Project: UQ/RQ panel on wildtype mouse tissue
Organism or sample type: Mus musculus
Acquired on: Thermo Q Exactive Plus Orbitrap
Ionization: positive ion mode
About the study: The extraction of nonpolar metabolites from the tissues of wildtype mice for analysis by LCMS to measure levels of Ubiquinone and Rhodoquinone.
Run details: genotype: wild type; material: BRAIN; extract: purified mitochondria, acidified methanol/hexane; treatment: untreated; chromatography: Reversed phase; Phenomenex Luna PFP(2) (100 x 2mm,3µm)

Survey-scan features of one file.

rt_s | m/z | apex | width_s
45 | 955.580 | 1.0e5 | 2
45 | 606.552 | 2.7e4 | 3
45 | 908.624 | 6.4e4 | 14
45 | 931.604 | 3.9e4 | 3
45 | 861.544 | 2.3e4 | 12
45 | 610.184 | 4.5e4 | 2
45 | 958.609 | 2.7e4 | 1
45 | 891.594 | 3.4e4 | 2
45 | 957.593 | 5.9e4 | 3
45 | 942.482 | 3.1e4 | 3
45 | 878.566 | 2.7e4 | 2
45 | 883.512 | 3.7e4 | 5
45 | 877.549 | 3.5e4 | 13
45 | 864.556 | 3.5e4 | 4
46 | 886.547 | 3.0e4 | 4
46 | 776.561 | 3.4e4 | 11
46 | 822.615 | 3.0e4 | 1
46 | 792.824 | 2.7e4 | 2
46 | 884.493 | 2.7e4 | 2
46 | 764.605 | 4.6e4 | 2
46 | 882.466 | 3.7e4 | 2
46 | 854.584 | 2.6e4 | 1
46 | 858.507 | 3.8e4 | 2
46 | 734.673 | 2.9e4 | 2
46 | 792.893 | 2.3e4 | 2
47 | 943.492 | 2.6e4 | 2
47 | 870.558 | 2.2e4 | 8
47 | 926.531 | 4.5e4 | 4
47 | 891.605 | 2.6e4 | 1
47 | 957.582 | 3.3e4 | 1
47 | 830.568 | 4.0e4 | 5
47 | 601.380 | 4.5e4 | 2
47 | 932.601 | 2.5e4 | 3
47 | 748.608 | 9.3e4 | 15
47 | 718.408 | 7.8e4 | 2
47 | 772.599 | 5.6e4 | 93
47 | 803.697 | 3.7e4 | 8
47 | 781.564 | 3.6e4 | 5
47 | 856.582 | 2.4e4 | 2
47 | 745.591 | 8.4e4 | 16
